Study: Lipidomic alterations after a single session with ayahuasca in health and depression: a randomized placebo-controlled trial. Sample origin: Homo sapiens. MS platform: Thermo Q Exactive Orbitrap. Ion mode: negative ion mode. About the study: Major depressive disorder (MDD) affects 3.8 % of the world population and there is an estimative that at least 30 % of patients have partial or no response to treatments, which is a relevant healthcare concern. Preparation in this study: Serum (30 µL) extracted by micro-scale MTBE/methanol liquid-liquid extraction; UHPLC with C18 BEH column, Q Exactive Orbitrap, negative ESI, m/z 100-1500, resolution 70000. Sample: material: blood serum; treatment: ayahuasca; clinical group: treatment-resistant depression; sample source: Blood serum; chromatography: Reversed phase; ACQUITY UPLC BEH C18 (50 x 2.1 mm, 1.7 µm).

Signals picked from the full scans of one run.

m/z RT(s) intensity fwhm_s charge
218.9633 65 1.0e5 65 -
343.1396 65 9.7e4 7 -
453.1685 66 3.6e5 9 1
393.1715 66 2.2e5 7 -
480.1875 66 2.2e5 4 1
352.9488 66 1.7e5 37 -
265.0443 66 1.1e5 4 -
396.1457 66 2.3e5 6 -
146.9597 66 1.5e5 5 -
237.9498 66 1.3e5 22 -
421.2236 66 1.2e5 4 -
176.9496 66 1.0e5 7 -
796.3553 68 3.6e5 4 1
285.0858 68 2.3e5 7 -
769.3366 68 1.9e5 4 1
158.0610 68 1.8e5 4 -
356.9760 68 1.4e5 47 -
165.0408 68 1.4e5 11 -
300.9120 68 1.0e5 58 -
534.8202 68 9.7e4 62 -
144.0277 69 2.4e5 8 -
491.2291 69 2.0e5 5 -
391.2855 69 1.1e5 3 -
271.2279 69 1.1e5 17 -
147.0449 69 1.1e5 8 -
139.0232 69 8.7e4 18 -
455.1656 69 8.6e4 8 -
198.0747 69 5.3e5 7 -
278.0006 69 2.9e5 64 -
246.0747 69 2.7e5 7 -
332.8839 69 1.5e5 35 -
334.9927 69 1.3e5 64 -
249.0491 69 1.3e5 5 -
156.9515 69 1.0e5 65 -
153.0921 69 8.3e4 18 -
150.0018 70 3.2e5 12 -
519.2229 70 1.5e5 4 -
215.0649 70 1.3e5 10 -
188.0459 70 1.2e5 7 -
128.0717 70 9.6e4 4 -
141.0112 71 4.1e5 11 -
307.9930 71 2.1e5 33 -
146.9599 71 1.8e5 28 -
141.0261 71 1.1e5 20 -
294.0935 71 1.1e5 8 -
172.9499 71 1.0e5 23 -
140.9725 71 2.2e5 26 -
170.0434 71 2.1e5 7 -
470.2795 71 9.5e4 25 -
214.9685 71 8.7e4 67 -
174.0884 71 8.3e4 7 -
196.0590 72 3.6e5 5 -
127.0513 72 1.6e5 9 -
474.8537 73 2.1e5 34 -
835.3907 73 2.1e5 6 -
407.1872 73 2.0e5 5 -
147.9629 73 1.9e5 52 -
197.1547 73 1.8e5 6 -
131.0825 73 9.4e4 10 -
146.9181 73 9.3e4 21 -
168.9994 73 8.6e4 27 -
284.9905 73 8.5e4 55 -
230.0393 74 5.4e5 12 -
315.9271 74 3.9e5 65 -
410.1618 74 2.3e5 8 -
189.0129 74 1.7e5 13 -
249.1497 74 8.9e4 11 -
227.0649 74 3.3e5 10 -
415.8867 74 1.4e5 19 -
156.0278 74 1.1e5 11 -
337.9654 74 8.8e4 6 -
203.0202 75 1.9e5 9 -
477.2495 75 1.4e5 4 -
128.0353 75 1.1e5 21 -
719.3440 76 5.3e5 5 1
355.9778 76 5.0e5 51 -
722.3186 76 2.9e5 6 1
695.2982 76 1.4e5 4 1
168.0302 76 1.1e5 49 -
376.8912 77 1.1e5 56 -
436.8580 77 8.9e4 42 -
755.0722 78 1.6e5 5 -
385.9704 78 1.2e5 51 -
758.0466 79 3.8e5 7 1
223.1703 79 9.7e4 5 -
269.0488 80 4.1e5 5 -
271.0461 80 1.1e5 4 -
345.1553 80 8.4e4 17 -
147.0133 80 8.3e4 24 -
736.1383 80 3.2e5 5 1
148.9700 80 3.1e5 53 -
319.2276 80 1.1e5 5 -
203.0283 81 1.6e5 14 -
118.0510 81 1.1e5 10 -
223.0287 81 8.3e4 20 -
144.0277 82 3.3e5 12 -
421.2032 82 9.6e4 11 -
330.9017 82 2.2e5 18 -
412.9047 82 2.0e5 30 -
424.1777 82 1.3e5 11 -
